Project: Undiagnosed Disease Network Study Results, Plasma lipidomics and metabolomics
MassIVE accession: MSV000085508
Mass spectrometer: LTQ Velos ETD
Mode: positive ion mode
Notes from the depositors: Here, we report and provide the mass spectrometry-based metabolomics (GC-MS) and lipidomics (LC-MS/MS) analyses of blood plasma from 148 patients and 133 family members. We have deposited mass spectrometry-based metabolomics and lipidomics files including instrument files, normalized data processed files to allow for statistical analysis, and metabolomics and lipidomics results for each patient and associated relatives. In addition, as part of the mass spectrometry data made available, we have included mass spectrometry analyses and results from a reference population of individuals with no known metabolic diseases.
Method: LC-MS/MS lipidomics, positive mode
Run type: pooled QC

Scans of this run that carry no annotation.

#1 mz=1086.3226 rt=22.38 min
'281.0473' '26',
'341.0847' '14',
'355.0852' '88',
'371.1287' '15',
'429.1607' '69',
'445.1152' '15',
'503.1505' '71',
'577.1288' '19',
'982.1646' '12',
'1035.6833' '13',
'1036.7438' '48',
'1037.3973' '100',
'1051.2905' '35',
'1070.4313' '10'

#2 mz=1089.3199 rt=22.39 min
'281.0862' '8',
'355.1421' '27',
'355.9844' '23',
'357.0284' '20',
'429.2524' '21',
'430.1736' '21',
'431.1390' '20',
'503.3557' '14',
'504.2271' '17',
'505.1813' '10',
'579.2351' '8',
'1039.1149' '26',
'1040.2583' '100',
'1054.4067' '24'

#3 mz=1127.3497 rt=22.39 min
'609.1078' '6',
'708.5521' '5',
'743.0450' '5',
'766.6854' '6',
'832.3304' '8',
'833.7075' '6',
'887.8027' '7',
'965.3909' '13',
'966.2088' '25',
'1024.7231' '6',
'1040.1638' '100',
'1067.9512' '5',
'1092.7241' '6',
'1110.0581' '6'

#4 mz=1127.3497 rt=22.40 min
'295.2696' '4',
'498.5820' '6',
'831.1943' '6',
'876.9912' '5',
'891.3324' '7',
'905.2834' '8',
'965.1580' '32',
'967.8596' '5',
'1039.1516' '100',
'1053.0850' '4',
'1053.8513' '5',
'1067.9888' '10',
'1081.7732' '4',
'1110.0198' '5'

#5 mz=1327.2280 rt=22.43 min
'1101.0892' '20',
'1115.0592' '20',
'1188.9966' '95',
'1203.0248' '36',
'1204.3256' '7',
'1205.1918' '17',
'1220.0167' '9',
'1221.0736' '45',
'1263.1621' '16',
'1276.4906' '29',
'1277.1707' '100',
'1293.0208' '74',
'1310.0343' '7',
'1310.9822' '12'

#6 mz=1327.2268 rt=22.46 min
'1114.3063' '27',
'1174.0898' '15',
'1187.5898' '7',
'1188.2671' '57',
'1201.3541' '7',
'1202.2756' '9',
'1204.2395' '19',
'1218.6531' '7',
'1220.0441' '51',
'1262.3450' '7',
'1276.1632' '100',
'1291.7231' '31',
'1292.4055' '36',
'1310.3418' '8'

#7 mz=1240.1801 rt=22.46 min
'1029.2848' '4',
'1102.2595' '14',
'1103.1182' '32',
'1116.3491' '6',
'1117.2487' '29',
'1119.3591' '4',
'1132.9712' '10',
'1191.1312' '100',
'1204.6122' '14',
'1205.3492' '27',
'1206.4695' '12',
'1207.2209' '33',
'1223.0757' '90',
'1223.9480' '5'

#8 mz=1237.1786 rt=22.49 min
'1013.1952' '4',
'1100.2767' '7',
'1101.1652' '37',
'1114.3300' '7',
'1115.1760' '26',
'1131.2281' '6',
'1188.3716' '15',
'1189.1772' '100',
'1203.0812' '49',
'1205.0731' '56',
'1205.7386' '5',
'1219.9279' '11',
'1221.1292' '64',
'1221.9309' '6'

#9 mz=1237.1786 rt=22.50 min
'831.3189' '3',
'1012.0845' '4',
'1026.1274' '6',
'1100.0647' '48',
'1113.9456' '23',
'1130.2129' '8',
'1187.1902' '9',
'1188.1154' '100',
'1201.9487' '43',
'1203.2319' '10',
'1204.1053' '63',
'1218.9301' '7',
'1219.6090' '16',
'1220.2441' '78'

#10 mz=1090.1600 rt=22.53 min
'969.2225' '7',
'1057.0895' '79',
'1071.8951' '7',
'1073.1050' '100'

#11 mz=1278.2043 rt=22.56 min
'610.3699' '21',
'866.0451' '13',
'874.8922' '14',
'947.5738' '18',
'1051.1547' '19',
'1102.9778' '20',
'1117.1401' '27',
'1191.1194' '100',
'1193.8171' '28',
'1219.7220' '13',
'1227.2196' '18',
'1236.0233' '26',
'1261.0139' '25',
'1269.9834' '15'

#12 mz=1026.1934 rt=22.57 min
'147.0661' '21',
'149.0452' '96',
'221.0849' '50',
'400.9855' '21',
'460.9518' '31',
'461.9528' '22',
'534.9709' '28',
'535.9716' '30',
'594.9374' '29',
'595.9382' '40',
'655.9069' '31',
'728.9255' '41',
'729.9249' '100',
'743.9780' '29'

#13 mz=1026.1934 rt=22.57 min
'905.2410' '3',
'906.1094' '13',
'994.1142' '100',
'1010.0358' '21'

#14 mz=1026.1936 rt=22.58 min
'147.0660' '15',
'149.0452' '73',
'221.0849' '49',
'225.0435' '17',
'281.0515' '15',
'400.9854' '26',
'460.9525' '32',
'534.9721' '34',
'594.9382' '52',
'608.9902' '17',
'654.9050' '33',
'668.9584' '16',
'728.9249' '100',
'742.9761' '26'

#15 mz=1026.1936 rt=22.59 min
'905.1250' '17',
'991.9847' '5',
'993.1549' '100',
'1009.0853' '25'

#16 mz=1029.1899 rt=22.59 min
'147.0659' '22',
'149.0451' '96',
'221.0850' '49',
'462.9498' '17',
'536.9711' '19',
'595.9385' '20',
'596.9348' '33',
'597.9384' '24',
'656.9072' '18',
'657.9048' '28',
'729.9265' '30',
'730.9227' '54',
'731.9214' '100',
'745.9739' '21'

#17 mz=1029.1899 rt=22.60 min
'907.4496' '5',
'908.2079' '14',
'994.6859' '3',
'995.6494' '20',
'996.2721' '100',
'1011.5936' '6',
'1012.2815' '26'

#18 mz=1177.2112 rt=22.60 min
'953.1428' '3',
'965.9620' '2',
'967.1948' '10',
'1040.1826' '5',
'1041.0713' '30',
'1055.1533' '15',
'1071.2812' '2',
'1128.5305' '16',
'1129.1810' '55',
'1142.5785' '38',
'1143.2227' '100',
'1144.1085' '4',
'1145.1660' '18',
'1160.9767' '48'

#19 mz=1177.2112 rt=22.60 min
'965.1666' '3',
'966.1415' '5',
'1039.1912' '4',
'1040.0869' '27',
'1053.1685' '4',
'1054.2137' '12',
'1127.5031' '12',
'1128.1572' '45',
'1140.7845' '5',
'1142.0819' '100',
'1143.0151' '4',
'1144.1974' '16',
'1159.5138' '13',
'1160.1694' '41'

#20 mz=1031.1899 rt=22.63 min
'149.0452' '100',
'151.0421' '30',
'221.0850' '44',
'222.0848' '21',
'402.9849' '20',
'537.9680' '18',
'538.9713' '19',
'596.9349' '19',
'597.9387' '20',
'598.9372' '20',
'730.9219' '26',
'731.9269' '52',
'732.9203' '58',
'733.9230' '71'

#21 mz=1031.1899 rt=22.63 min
'908.2009' '2',
'909.2656' '4',
'910.1465' '12',
'998.1114' '100',
'998.8602' '2',
'1013.5689' '7',
'1014.2495' '21'

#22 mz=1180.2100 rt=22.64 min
'967.2866' '5',
'968.1535' '3',
'969.2071' '5',
'1042.1752' '8',
'1043.2206' '32',
'1056.4481' '3',
'1057.3031' '9',
'1130.2487' '8',
'1131.2656' '50',
'1145.1675' '100',
'1146.0719' '5',
'1147.1547' '18',
'1162.4412' '15',
'1163.2279' '48'

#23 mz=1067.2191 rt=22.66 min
'353.1269' '29',
'795.7080' '41',
'906.1337' '71',
'907.4678' '28',
'929.8642' '35',
'980.2877' '100',
'1008.7198' '38',
'1009.6504' '50',
'1010.6995' '49',
'1023.9877' '41',
'1029.9399' '41',
'1030.7843' '30',
'1050.0968' '38',
'1050.9724' '73'

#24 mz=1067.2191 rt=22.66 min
'138.0310' '6',
'182.1086' '5',
'184.0705' '9',
'236.1756' '6',
'269.2638' '6',
'272.0375' '6',
'297.1949' '5',
'320.3330' '6',
'530.1537' '5',
'591.4297' '5',
'624.8450' '6',
'695.0512' '5',
'903.3060' '6',
'1067.2108' '100'

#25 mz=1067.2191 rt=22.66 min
'623.2443' '14',
'786.6263' '16',
'821.8021' '20',
'891.2002' '32',
'897.7613' '14',
'905.1462' '27',
'979.0420' '100',
'980.1541' '18',
'982.8101' '14',
'1006.6470' '16',
'1007.8146' '13',
'1008.8416' '18',
'1049.0867' '16',
'1049.8977' '45'

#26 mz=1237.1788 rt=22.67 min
'802.7123' '25',
'839.3411' '34',
'923.8080' '22',
'1036.3458' '12',
'1082.0275' '14',
'1100.9873' '15',
'1115.1470' '28',
'1130.9346' '22',
'1174.7893' '17',
'1189.0100' '63',
'1202.8602' '36',
'1204.9364' '100',
'1220.3976' '23',
'1221.3535' '67'

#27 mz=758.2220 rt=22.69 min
'147.0661' '15',
'149.0453' '67',
'221.0851' '52',
'225.0436' '32',
'239.0956' '19',
'281.0518' '100',
'285.0102' '15',
'299.0625' '85',
'341.0189' '71',
'344.9774' '19',
'355.0711' '51',
'359.0294' '63',
'415.0378' '65',
'429.0898' '21'

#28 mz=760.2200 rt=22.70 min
'149.0452' '100',
'221.0849' '62',
'225.0436' '39',
'281.0516' '100',
'282.0519' '41',
'283.0489' '46',
'299.0624' '84',
'341.0186' '55',
'343.0164' '46',
'355.0710' '39',
'359.0292' '50',
'361.0269' '41',
'415.0374' '39',
'417.0359' '48'

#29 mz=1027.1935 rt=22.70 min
'906.2703' '3',
'907.1446' '15',
'994.0858' '7',
'995.1957' '100',
'1011.0685' '35'

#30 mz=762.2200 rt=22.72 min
'149.0453' '100',
'151.0420' '39',
'221.0849' '57',
'223.0811' '38',
'281.0518' '75',
'282.0524' '52',
'283.0489' '83',
'299.0625' '65',
'300.0628' '38',
'301.0599' '70',
'343.0165' '67',
'357.0695' '46',
'361.0277' '56',
'417.0363' '60'

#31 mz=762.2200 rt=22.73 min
'281.0555' '58',
'282.0516' '39',
'283.0308' '91',
'284.0715' '24',
'285.0055' '19',
'301.0190' '18',
'430.1161' '22',
'431.0883' '60',
'432.0898' '30',
'433.1080' '30',
'504.2009' '30',
'505.1567' '91',
'506.1227' '72',
'507.1139' '100'

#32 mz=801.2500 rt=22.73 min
'184.0860' '100',
'185.1057' '16',
'186.1548' '2',
'782.7792' '15',
'783.7096' '6'

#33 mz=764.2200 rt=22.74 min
'281.0798' '29',
'282.0678' '29',
'283.0615' '79',
'284.0402' '42',
'285.0084' '35',
'431.1034' '30',
'432.1158' '34',
'433.0745' '48',
'434.0831' '22',
'505.1624' '33',
'506.1140' '55',
'507.0920' '100',
'508.1268' '60',
'509.0927' '42'

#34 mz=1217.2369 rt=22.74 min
'806.2966' '28',
'813.7332' '47',
'831.5551' '100',
'844.4791' '39',
'897.8661' '29',
'968.0447' '40',
'971.8297' '28',
'1042.2570' '34',
'1055.9929' '61',
'1058.1964' '28',
'1129.4315' '36',
'1130.0969' '49',
'1160.0198' '38',
'1200.2736' '55'

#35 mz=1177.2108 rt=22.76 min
'952.0559' '3',
'953.1321' '5',
'967.2222' '6',
'1039.8433' '6',
'1041.0084' '42',
'1054.2739' '6',
'1055.1467' '8',
'1071.1531' '15',
'1129.1381' '61',
'1143.0924' '100',
'1144.4484' '3',
'1145.2689' '11',
'1160.4076' '4',
'1161.3566' '11'

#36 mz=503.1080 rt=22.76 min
'147.0660' '20',
'149.0452' '100',
'167.0558' '15',
'221.0848' '24',
'239.0954' '8',
'281.0516' '82',
'299.0623' '62',
'324.9865' '2',
'326.9665' '25',
'341.0182' '15',
'344.9772' '41',
'359.0296' '13',
'399.0052' '2',
'415.0375' '29'

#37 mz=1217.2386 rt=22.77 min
'665.5076' '39',
'818.9276' '87',
'830.5076' '96',
'923.0880' '100',
'960.8655' '31',
'1061.7822' '58',
'1083.7732' '24',
'1129.5931' '55',
'1131.9797' '92',
'1156.9193' '35',
'1158.9045' '56',
'1178.8700' '81',
'1199.9530' '95',
'1208.8693' '83'

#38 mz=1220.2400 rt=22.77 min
'355.2303' '26',
'511.3745' '30',
'789.8406' '72',
'820.4409' '62',
'821.6374' '71',
'823.6750' '25',
'893.1265' '46',
'969.2382' '27',
'972.0781' '25',
'1058.9824' '25',
'1108.0387' '42',
'1132.0195' '100',
'1161.5192' '30',
'1203.2346' '31'

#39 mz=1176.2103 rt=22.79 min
'952.1805' '8',
'966.2496' '9',
'1039.4973' '17',
'1040.2928' '42',
'1053.2318' '4',
'1054.2584' '16',
'1069.2976' '4',
'1070.3278' '17',
'1127.5719' '13',
'1128.2700' '46',
'1141.6523' '25',
'1142.2999' '100',
'1144.3657' '20',
'1160.2321' '21'

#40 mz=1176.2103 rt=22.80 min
'877.1408' '3',
'951.2269' '11',
'965.1725' '9',
'1039.1978' '52',
'1053.0760' '12',
'1069.0916' '12',
'1127.1364' '69',
'1128.0931' '2',
'1141.1681' '100',
'1142.3414' '3',
'1143.2771' '14',
'1158.5145' '6',
'1159.3629' '15'

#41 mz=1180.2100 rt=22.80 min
'954.1472' '5',
'969.2617' '8',
'1041.5211' '8',
'1042.2521' '5',
'1043.2347' '44',
'1057.2472' '8',
'1072.5569' '6',
'1073.4158' '7',
'1131.3020' '49',
'1143.3596' '7',
'1145.1370' '100',
'1147.2909' '10',
'1162.0818' '8',
'1163.0906' '13'

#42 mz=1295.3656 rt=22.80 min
'281.0034' '7',
'355.0562' '48',
'356.1406' '15',
'357.0979' '9',
'429.1728' '23',
'430.3211' '14',
'431.2264' '23',
'503.2270' '13',
'505.1224' '13',
'577.2130' '21',
'577.9992' '7',
'1245.2981' '7',
'1260.4095' '58',
'1261.3308' '100'

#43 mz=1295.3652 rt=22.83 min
'281.2416' '14',
'355.1339' '35',
'356.2014' '21',
'429.2067' '94',
'430.3019' '12',
'503.2029' '35',
'504.3505' '9',
'578.4037' '9',
'651.6545' '13',
'889.5140' '8',
'1235.9591' '10',
'1258.9525' '46',
'1259.8160' '61',
'1260.4565' '100'

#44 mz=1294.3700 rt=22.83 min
'281.0896' '14',
'341.0903' '18',
'345.1364' '6',
'355.1198' '54',
'371.1135' '14',
'373.2415' '7',
'429.1204' '48',
'445.2208' '10',
'503.2080' '61',
'577.0714' '12',
'725.0024' '6',
'1258.0248' '53',
'1258.8641' '48',
'1259.4824' '100'

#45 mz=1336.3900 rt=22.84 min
'511.3168' '11',
'796.9492' '11',
'821.8602' '8',
'861.8665' '9',
'1040.1926' '10',
'1099.6031' '9',
'1173.1549' '15',
'1174.3210' '40',
'1185.0608' '15',
'1226.9678' '9',
'1247.3188' '13',
'1248.3040' '100',
'1252.2725' '10',
'1287.5435' '8'

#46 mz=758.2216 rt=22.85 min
'147.0659' '13',
'149.0452' '66',
'221.0849' '47',
'225.0434' '32',
'239.0956' '17',
'281.0516' '100',
'285.0103' '13',
'299.0623' '81',
'341.0185' '67',
'344.9774' '17',
'355.0708' '46',
'359.0291' '59',
'415.0375' '61',
'429.0895' '18'

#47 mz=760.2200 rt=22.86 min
'149.0452' '90',
'221.0848' '55',
'225.0435' '34',
'281.0515' '100',
'283.0492' '45',
'299.0622' '78',
'301.0594' '39',
'341.0182' '55',
'343.0163' '39',
'355.0703' '38',
'359.0288' '46',
'361.0263' '36',
'415.0372' '33',
'417.0357' '54'

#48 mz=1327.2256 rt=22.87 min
'1100.2106' '8',
'1101.1884' '21',
'1115.2637' '17',
'1188.2667' '16',
'1189.1895' '91',
'1202.0099' '7',
'1203.3252' '32',
'1205.2764' '21',
'1220.4565' '23',
'1221.1367' '53',
'1276.5597' '26',
'1277.2505' '100',
'1292.3262' '18',
'1293.2080' '40'

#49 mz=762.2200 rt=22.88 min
'146.9818' '19',
'149.0453' '45',
'151.0420' '19',
'184.0735' '20',
'221.0847' '25',
'281.0519' '30',
'282.0524' '18',
'283.0488' '39',
'299.0623' '28',
'301.0593' '33',
'343.0166' '27',
'361.0273' '28',
'417.0358' '25',
'638.5862' '100'

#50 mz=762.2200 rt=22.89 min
'281.0714' '25',
'282.1116' '22',
'283.0753' '38',
'284.0635' '10',
'299.0723' '8',
'301.0698' '9',
'431.1465' '25',
'432.0967' '13',
'433.2004' '18',
'504.2451' '14',
'505.1718' '46',
'506.1312' '30',
'507.1373' '49',
'638.6750' '100'

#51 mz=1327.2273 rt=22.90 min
'1100.1715' '29',
'1114.2914' '29',
'1187.3339' '16',
'1188.1768' '74',
'1202.2094' '36',
'1203.4694' '14',
'1204.2281' '34',
'1219.5933' '25',
'1220.2494' '52',
'1221.2161' '8',
'1275.2389' '24',
'1276.2386' '100',
'1291.6208' '17',
'1292.2886' '40'

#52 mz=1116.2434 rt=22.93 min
'612.6711' '10',
'630.7042' '17',
'906.1700' '12',
'980.2588' '18',
'993.4230' '29',
'994.2177' '100',
'1009.5625' '42',
'1010.2314' '89',
'1067.5513' '15',
'1068.3218' '47',
'1082.4688' '15',
'1084.1143' '22',
'1099.2533' '10',
'1100.2544' '50'

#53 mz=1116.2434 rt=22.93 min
'612.8145' '4',
'630.6730' '11',
'891.1716' '4',
'905.2551' '12',
'954.8311' '4',
'979.1933' '17',
'993.1954' '100',
'1007.8849' '5',
'1009.1688' '100',
'1067.2174' '45',
'1081.3043' '16',
'1083.1816' '14',
'1097.9781' '3',
'1099.1661' '46'

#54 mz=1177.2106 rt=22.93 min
'372.2277' '7',
'872.8823' '6',
'911.4006' '6',
'1042.0247' '12',
'1056.2035' '6',
'1071.3196' '7',
'1072.3285' '26',
'1094.3405' '5',
'1119.6310' '5',
'1120.7766' '7',
'1130.2461' '47',
'1144.2177' '49',
'1145.9209' '33',
'1162.2118' '100'

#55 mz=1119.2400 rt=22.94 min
'908.2689' '12',
'982.2371' '23',
'994.3279' '10',
'995.3939' '27',
'996.2728' '100',
'1010.3221' '16',
'1011.5759' '44',
'1012.4156' '84',
'1069.5248' '14',
'1070.2823' '58',
'1084.4561' '22',
'1086.3480' '15',
'1100.9774' '10',
'1102.1696' '79'

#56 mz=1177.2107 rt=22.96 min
'475.1579' '11',
'835.5731' '8',
'893.2969' '4',
'956.0682' '8',
'1041.2733' '13',
'1055.1307' '10',
'1071.2279' '28',
'1094.8798' '6',
'1129.2152' '54',
'1143.1917' '44',
'1144.1525' '28',
'1145.3806' '35',
'1159.9017' '9',
'1161.2484' '100'

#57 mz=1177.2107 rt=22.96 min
'821.7905' '9',
'831.2483' '7',
'966.1682' '9',
'1040.1826' '20',
'1054.2039' '8',
'1069.2297' '8',
'1070.3164' '11',
'1127.3094' '8',
'1128.1703' '69',
'1141.7887' '20',
'1142.4313' '17',
'1144.1477' '35',
'1159.6362' '25',
'1160.2491' '100'

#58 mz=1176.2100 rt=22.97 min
'821.6680' '4',
'846.7836' '5',
'905.9426' '4',
'965.1491' '5',
'1039.1855' '18',
'1053.3130' '7',
'1069.3091' '16',
'1087.9423' '7',
'1101.8806' '4',
'1127.1156' '55',
'1141.2435' '36',
'1143.2433' '19',
'1157.5614' '7',
'1159.2327' '100'

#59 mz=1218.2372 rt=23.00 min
'512.2440' '28',
'627.7433' '36',
'672.0121' '28',
'819.2705' '68',
'821.0075' '38',
'873.2270' '57',
'888.8354' '64',
'1041.2129' '29',
'1043.1534' '78',
'1065.7711' '31',
'1131.1128' '100',
'1176.0787' '79',
'1178.0745' '28',
'1183.3701' '48'

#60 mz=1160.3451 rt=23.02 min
'281.0698' '18',
'285.1718' '9',
'428.4925' '23',
'429.2330' '36',
'430.2654' '11',
'503.2223' '11',
'643.5695' '11',
'872.9729' '18',
'924.1148' '20',
'1109.5659' '22',
'1111.8818' '100',
'1112.6965' '60',
'1126.3553' '30',
'1143.9799' '14'

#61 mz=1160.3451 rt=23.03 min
'281.2379' '28',
'355.1863' '94',
'401.2732' '17',
'429.1620' '90',
'445.1753' '17',
'503.1962' '66',
'577.1766' '30',
'619.3670' '21',
'815.3110' '17',
'854.8306' '17',
'1109.8707' '17',
'1110.6382' '32',
'1111.3020' '100',
'1124.8215' '19'

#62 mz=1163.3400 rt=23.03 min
'355.2441' '20',
'356.1020' '15',
'374.0598' '12',
'430.1651' '31',
'431.1962' '27',
'432.1131' '11',
'504.2958' '8',
'817.6925' '9',
'1025.9023' '11',
'1097.7682' '16',
'1114.2709' '100',
'1127.4580' '9',
'1128.4003' '13',
'1146.0435' '11'

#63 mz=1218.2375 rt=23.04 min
'505.2535' '41',
'858.7180' '28',
'865.9484' '35',
'898.8168' '28',
'900.0063' '39',
'1055.3398' '47',
'1072.8894' '29',
'1127.9598' '35',
'1129.6066' '24',
'1130.4083' '100',
'1160.2368' '46',
'1167.8848' '46',
'1179.0283' '27',
'1193.7673' '41'

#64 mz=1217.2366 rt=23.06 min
'822.0300' '22',
'861.5312' '23',
'929.8777' '31',
'960.6050' '45',
'1002.6355' '26',
'1041.1976' '21',
'1055.1947' '28',
'1085.2002' '24',
'1096.9614' '15',
'1129.4574' '100',
'1157.2351' '56',
'1158.0598' '20',
'1178.1624' '16',
'1199.0863' '51'

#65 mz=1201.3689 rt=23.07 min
'572.7673' '29',
'818.5815' '32',
'836.0461' '28',
'863.5723' '24',
'876.7913' '37',
'903.0457' '44',
'966.0569' '26',
'994.9675' '44',
'1026.0439' '33',
'1029.8711' '25',
'1114.1339' '100',
'1139.7246' '38',
'1184.1666' '67',
'1184.9921' '79'

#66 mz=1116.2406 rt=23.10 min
'355.1081' '4',
'906.2814' '8',
'979.2540' '5',
'980.2118' '23',
'994.2667' '20',
'1010.3746' '8',
'1067.3315' '10',
'1068.2386' '58',
'1081.6870' '25',
'1082.3464' '100',
'1083.2809' '8',
'1084.3658' '25',
'1099.2172' '9',
'1100.2664' '54'

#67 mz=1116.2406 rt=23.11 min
'355.0604' '8',
'371.1055' '7',
'905.1451' '10',
'979.1664' '28',
'993.1939' '23',
'1009.0302' '16',
'1066.6378' '9',
'1067.3014' '73',
'1080.6633' '35',
'1081.2961' '100',
'1082.4934' '8',
'1083.1946' '25',
'1098.5150' '21',
'1099.2776' '53'

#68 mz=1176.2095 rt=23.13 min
'400.8923' '43',
'414.8249' '100',
'537.0926' '40',
'835.0165' '91',
'1015.0920' '40',
'1054.0984' '45',
'1070.2015' '83',
'1088.0364' '46',
'1089.0809' '45',
'1128.1473' '52',
'1141.1709' '64',
'1141.9902' '60',
'1144.3788' '51',
'1159.5841' '74'

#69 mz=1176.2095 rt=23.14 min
'281.0374' '35',
'637.4016' '29',
'723.2582' '30',
'744.1433' '28',
'818.9325' '51',
'954.1484' '99',
'982.0135' '35',
'1068.5768' '32',
'1069.2184' '51',
'1088.0864' '100',
'1116.5010' '51',
'1117.8052' '27',
'1127.4227' '48',
'1162.5170' '40'

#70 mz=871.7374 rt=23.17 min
'661.4630' '4',
'688.5208' '54',
'689.6031' '5',
'768.6348' '5',
'811.9279' '17',
'812.6398' '52',
'813.6901' '100',
'828.7169' '4',
'835.7866' '4',
'836.8179' '8',
'842.3339' '5',
'853.6602' '22',
'854.2972' '9',
'854.9415' '4'

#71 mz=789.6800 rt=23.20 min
'184.0677' '100',
'185.0284' '16',
'186.0717' '3',
'770.7603' '15',
'771.7791' '8'

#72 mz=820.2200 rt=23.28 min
'149.0451' '29',
'184.0737' '100',
'221.0850' '36',
'264.2689' '31',
'281.0517' '36',
'299.0626' '29',
'355.0708' '60',
'356.0715' '30',
'357.0677' '40',
'586.5933' '76',
'587.5969' '29',
'604.6042' '36',
'612.6097' '83',
'630.6187' '35'

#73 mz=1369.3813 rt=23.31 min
'341.0717' '9',
'355.1067' '33',
'356.1144' '7',
'429.0150' '12',
'430.1152' '14',
'431.1465' '19',
'445.3179' '10',
'503.2296' '26',
'504.1705' '7',
'505.1665' '10',
'578.1741' '7',
'1333.7990' '22',
'1334.6802' '26',
'1335.3129' '100'

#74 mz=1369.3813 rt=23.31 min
'325.0634' '8',
'341.1476' '10',
'355.1590' '54',
'356.2368' '8',
'369.1864' '10',
'429.1344' '38',
'430.2114' '24',
'445.1323' '12',
'503.3190' '18',
'504.2934' '9',
'1318.3046' '9',
'1332.7903' '25',
'1333.8512' '66',
'1334.5397' '100'

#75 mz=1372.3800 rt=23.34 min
'325.0840' '9',
'341.0726' '13',
'355.2177' '29',
'356.1298' '15',
'357.0826' '15',
'429.2218' '12',
'430.1665' '19',
'431.1279' '18',
'503.2119' '8',
'504.0891' '10',
'505.3109' '18',
'893.3542' '9',
'1336.4608' '74',
'1337.3822' '100'

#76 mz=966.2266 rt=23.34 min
'147.0658' '18',
'149.0452' '81',
'167.0557' '12',
'221.0849' '67',
'225.0436' '25',
'239.0954' '22',
'281.0515' '19',
'299.0623' '15',
'400.9857' '16',
'460.9526' '34',
'475.0047' '10',
'534.9718' '48',
'594.9387' '60',
'668.9578' '100'

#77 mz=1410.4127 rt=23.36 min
'776.9381' '35',
'780.8007' '28',
'835.8446' '70',
'866.8448' '37',
'1038.7841' '22',
'1114.2764' '16',
'1130.0398' '49',
'1321.2551' '61',
'1322.1346' '100',
'1360.8936' '35',
'1367.3472' '25',
'1393.3378' '93',
'1398.9810' '24'

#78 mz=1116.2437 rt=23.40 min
'892.1611' '19',
'905.1652' '6',
'906.2632' '18',
'979.2204' '20',
'980.1485' '69',
'994.3066' '29',
'1009.2252' '19',
'1010.1750' '69',
'1067.4451' '20',
'1068.2407' '100',
'1081.4106' '10',
'1082.3284' '39',
'1084.0559' '45',
'1100.1895' '31'

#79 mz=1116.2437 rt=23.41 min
'891.0788' '12',
'905.1384' '21',
'979.1679' '78',
'992.4871' '7',
'993.2186' '28',
'1008.6084' '28',
'1009.2461' '85',
'1067.1235' '100',
'1080.1479' '5',
'1081.2483' '38',
'1082.7417' '15',
'1083.3447' '30',
'1098.3341' '6',
'1099.2419' '20'

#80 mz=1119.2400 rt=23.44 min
'632.6532' '24',
'633.6749' '12',
'981.1088' '14',
'982.0783' '52',
'996.2607' '23',
'1010.1140' '15',
'1011.2269' '33',
'1012.1600' '100',
'1069.3455' '15',
'1070.1719' '84',
'1083.4102' '15',
'1084.1769' '80',
'1086.2650' '35',
'1102.1309' '21'

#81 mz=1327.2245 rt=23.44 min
'835.8098' '5',
'1101.2704' '6',
'1115.0431' '5',
'1188.2402' '15',
'1189.0966' '47',
'1202.1852' '6',
'1203.3555' '14',
'1204.3658' '19',
'1205.1355' '78',
'1220.3677' '32',
'1221.1964' '97',
'1222.9700' '5',
'1277.1331' '94',
'1293.1270' '100'

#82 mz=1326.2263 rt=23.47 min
'1100.2155' '6',
'1114.2970' '5',
'1187.2692' '10',
'1188.1322' '31',
'1202.2332' '16',
'1203.9932' '100',
'1204.7080' '5',
'1218.8685' '9',
'1220.1886' '92',
'1221.8796' '7',
'1238.8903' '4',
'1276.2435' '52',
'1291.2019' '9',
'1292.2417' '47'

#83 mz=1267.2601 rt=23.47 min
'835.7894' '6',
'1041.2756' '3',
'1054.4280' '4',
'1055.4323' '7',
'1128.3677' '5',
'1129.2667' '15',
'1142.0763' '4',
'1143.2129' '14',
'1145.1711' '9',
'1161.1931' '5',
'1215.5671' '2',
'1217.1400' '100',
'1232.5209' '26',
'1233.2990' '92'

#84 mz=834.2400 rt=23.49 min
'149.0452' '52',
'221.0848' '63',
'225.0432' '23',
'239.0954' '22',
'281.0515' '47',
'283.0485' '20',
'285.0099' '26',
'299.0624' '46',
'341.0179' '24',
'355.0707' '100',
'356.0713' '51',
'357.0684' '67',
'359.0291' '22',
'415.0371' '21'

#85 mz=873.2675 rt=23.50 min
'355.3575' '7',
'575.6450' '10',
'617.4365' '7',
'690.7422' '15',
'710.6234' '30',
'735.6661' '10',
'784.7780' '10',
'813.8110' '100',
'814.8295' '38',
'834.9586' '10',
'836.2963' '28',
'854.7317' '20',
'855.7921' '13',
'856.6725' '11'

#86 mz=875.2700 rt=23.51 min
'184.2158' '19',
'326.2800' '11',
'632.7640' '9',
'637.5551' '11',
'639.5291' '14',
'814.9625' '16',
'815.7346' '100',
'816.7652' '47',
'836.8638' '8',
'837.9714' '10',
'844.9088' '12',
'846.7712' '13',
'856.8604' '13',
'857.8594' '7'

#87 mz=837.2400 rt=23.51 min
'146.9822' '22',
'149.0453' '35',
'221.0850' '33',
'223.0815' '25',
'283.0490' '28',
'301.0595' '23',
'355.0711' '28',
'356.0718' '39',
'357.0688' '67',
'358.0690' '55',
'359.0658' '26',
'653.6055' '34',
'654.6167' '100',
'778.6090' '58'

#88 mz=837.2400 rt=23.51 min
'281.1157' '7',
'283.0966' '10',
'355.1492' '24',
'356.1503' '29',
'357.1137' '54',
'358.1048' '41',
'359.1136' '22',
'360.0966' '9',
'505.1654' '7',
'506.1692' '10',
'776.8416' '9',
'777.7686' '96',
'778.7523' '100',
'820.2691' '8'

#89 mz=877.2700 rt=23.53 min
'184.0849' '80',
'401.0159' '41',
'460.9366' '26',
'527.0454' '21',
'577.6169' '25',
'637.6146' '32',
'788.8857' '44',
'789.9935' '31',
'817.6655' '100',
'818.6885' '65',
'836.8959' '62',
'856.7333' '20',
'859.6280' '38',
'861.3617' '31'

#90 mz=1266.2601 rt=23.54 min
'1054.2314' '17',
'1069.2358' '5',
'1070.2875' '10',
'1128.1234' '26',
'1142.4108' '14',
'1143.6826' '7',
'1144.4550' '10',
'1159.9851' '22',
'1178.9843' '7',
'1215.3082' '14',
'1216.2665' '100',
'1230.9336' '13',
'1232.1903' '98',
'1232.8215' '7'

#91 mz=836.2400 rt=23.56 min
'149.0453' '54',
'221.0848' '53',
'222.0850' '22',
'223.0815' '25',
'281.0515' '33',
'283.0490' '36',
'299.0624' '26',
'301.0598' '28',
'343.0165' '23',
'355.0711' '50',
'356.0714' '52',
'357.0684' '100',
'358.0684' '37',
'417.0350' '27'
